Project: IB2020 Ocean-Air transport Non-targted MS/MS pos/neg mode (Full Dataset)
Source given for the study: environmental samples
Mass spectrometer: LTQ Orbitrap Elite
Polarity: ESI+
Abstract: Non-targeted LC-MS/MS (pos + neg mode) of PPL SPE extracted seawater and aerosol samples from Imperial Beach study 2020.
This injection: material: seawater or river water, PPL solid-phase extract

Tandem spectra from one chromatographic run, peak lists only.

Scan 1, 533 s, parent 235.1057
data = {235.1057: 999, 152.0420: 28, 151.0387: 546, 111.0533: 223}

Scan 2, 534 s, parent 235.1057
data = {235.1053: 999, 151.0384: 448, 111.0531: 171}

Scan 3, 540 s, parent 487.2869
data = {469.2672: 218, 357.1413: 68, 339.2630: 999, 314.1377: 107, 295.2734: 49, 277.2633: 44, 227.1398: 40, 227.0328: 70, 226.0494: 42, 209.1284: 61, 154.0493: 45, 149.0226: 55}

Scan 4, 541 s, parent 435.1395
data = {435.1378: 101, 430.1333: 416, 412.1223: 742, 407.1172: 999, 394.1108: 70, 389.1065: 388, 369.0806: 142}

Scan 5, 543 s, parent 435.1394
data = {435.1400: 79, 430.1333: 373, 412.1223: 693, 407.1171: 999, 394.1115: 77, 389.1064: 377, 369.0807: 128, 210.9494: 51, 98.9836: 212}

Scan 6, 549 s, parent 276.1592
data = {276.1583: 999, 220.0955: 6}

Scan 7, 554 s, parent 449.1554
data = {444.1484: 620, 426.1378: 999, 421.1327: 879, 408.1255: 102, 403.1218: 372, 385.1115: 41, 383.0960: 127, 365.0851: 43, 327.0337: 96, 321.1854: 56, 317.0131: 45, 313.0182: 87, 299.0027: 116, 284.9873: 53}

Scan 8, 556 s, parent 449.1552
data = {449.1538: 85, 444.1484: 382, 426.1378: 674, 421.1325: 999, 408.1259: 69, 403.1217: 419, 383.0955: 184, 365.0853: 49}

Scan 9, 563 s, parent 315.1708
data = {315.1692: 999, 297.1837: 30, 283.1126: 56, 251.0576: 35, 186.1643: 27, 170.0852: 588, 154.1081: 318, 153.1016: 24, 114.9610: 37}

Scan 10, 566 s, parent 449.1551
data = {449.1524: 117, 444.1488: 499, 426.1380: 903, 421.1328: 999, 408.1265: 88, 403.1220: 357, 383.0964: 104}

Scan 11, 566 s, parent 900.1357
data = {738.2535: 66, 736.2467: 120, 610.3497: 80, 608.3318: 115, 576.3870: 85, 574.3716: 835, 572.3562: 999, 494.3072: 75, 400.2318: 112, 360.2009: 61, 320.1693: 73, 190.1072: 81, 184.0737: 50, 132.1015: 115}

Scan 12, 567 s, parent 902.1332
data = {740.2465: 46, 738.2503: 117, 736.2311: 58, 612.3387: 45, 610.3305: 91, 608.3264: 47, 576.3829: 155, 574.3694: 870, 572.3550: 999, 494.3052: 61, 440.2629: 44, 400.2317: 125, 320.1678: 62, 190.1056: 74, 184.0721: 44, 132.1011: 85}

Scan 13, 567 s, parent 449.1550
data = {449.1525: 93, 444.1487: 401, 426.1381: 676, 421.1329: 999, 408.1261: 78, 403.1221: 374, 383.0960: 129}

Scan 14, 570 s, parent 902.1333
data = {880.7404: 44, 740.2496: 54, 738.2334: 68, 700.2612: 55, 610.3271: 72, 576.3841: 186, 574.3702: 954, 572.3563: 999, 494.3022: 65, 320.1678: 88, 190.1070: 100, 184.0722: 94, 160.1041: 45, 132.1013: 94}

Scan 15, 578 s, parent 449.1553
data = {444.1495: 146, 426.1380: 254, 421.1330: 999, 403.1224: 460, 385.1109: 50, 383.0962: 157}

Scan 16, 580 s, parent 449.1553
data = {444.1501: 101, 426.1381: 177, 421.1329: 999, 403.1222: 539, 385.1103: 68, 383.0964: 179, 367.0991: 41}

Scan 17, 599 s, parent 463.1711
data = {463.1697: 179, 458.1641: 667, 440.1534: 999, 435.1481: 980, 422.1411: 119, 417.1373: 341, 397.1115: 98}

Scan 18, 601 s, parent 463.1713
data = {463.1690: 198, 458.1646: 607, 440.1538: 875, 435.1485: 999, 422.1422: 123, 417.1379: 323, 397.1116: 100}

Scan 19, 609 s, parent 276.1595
data = {276.2334: 23, 276.1589: 265, 276.1133: 28, 276.0927: 999, 275.9989: 357, 275.0805: 113}

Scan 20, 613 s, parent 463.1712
data = {458.1643: 267, 440.1538: 383, 435.1485: 999, 422.1432: 57, 417.1381: 372, 397.1122: 134}

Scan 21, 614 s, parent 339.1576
data = {339.1560: 957, 160.9485: 45, 142.9381: 999}

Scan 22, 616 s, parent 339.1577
data = {339.1563: 932, 142.9381: 999}

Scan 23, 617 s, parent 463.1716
data = {458.1644: 165, 440.1537: 261, 435.1481: 999, 422.1443: 40, 417.1375: 371, 399.1235: 56, 397.1115: 158, 381.1139: 49}

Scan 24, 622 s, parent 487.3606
data = {487.3590: 999, 487.2303: 105}

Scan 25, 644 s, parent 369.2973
data = {369.2966: 999, 324.3251: 5}

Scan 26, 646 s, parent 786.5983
data = {786.5950: 999, 598.4359: 6, 580.4250: 8, 543.3790: 9, 542.3755: 17, 525.3647: 5, 524.3649: 10}

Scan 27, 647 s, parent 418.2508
data = {362.1873: 999, 306.1248: 421, 250.0623: 57}

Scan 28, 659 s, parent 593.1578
data = {561.8304: 219, 533.2547: 999, 533.1866: 175, 517.5071: 170, 491.5859: 150, 327.0789: 305, 235.1477: 149, 165.0911: 186, 163.1116: 176, 159.1171: 164, 131.1207: 156, 114.9448: 139, 75.0150: 166, 64.9521: 125}

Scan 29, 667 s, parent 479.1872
data = {479.1872: 133, 474.1808: 999, 469.1766: 49, 456.1701: 376, 451.1651: 354, 438.1572: 64, 433.1531: 40, 395.1178: 87, 376.2137: 60, 367.0861: 42, 355.0865: 73, 353.0707: 70, 341.0704: 65, 339.0554: 57, 325.0399: 54, 316.1689: 181, 315.1616: 82, 311.0237: 69, 297.0088: 63, 288.1379: 171, 286.9876: 69, 275.1299: 266, 274.1222: 533, 273.1157: 78, 270.9924: 42, 261.1145: 264, 260.1066: 272, 246.0915: 61, 233.0825: 52, 232.0761: 56, 231.0681: 49, 219.0672: 61, 217.0521: 62, 191.0361: 213}

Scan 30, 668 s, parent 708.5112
data = {663.4448: 41, 607.3896: 331, 553.3282: 62, 551.3267: 979, 498.3771: 229, 497.2658: 61, 496.2620: 48, 495.2646: 999, 480.3670: 55, 472.3610: 218, 454.3482: 52, 446.3462: 195, 439.2031: 94, 428.3326: 68, 236.1480: 157}
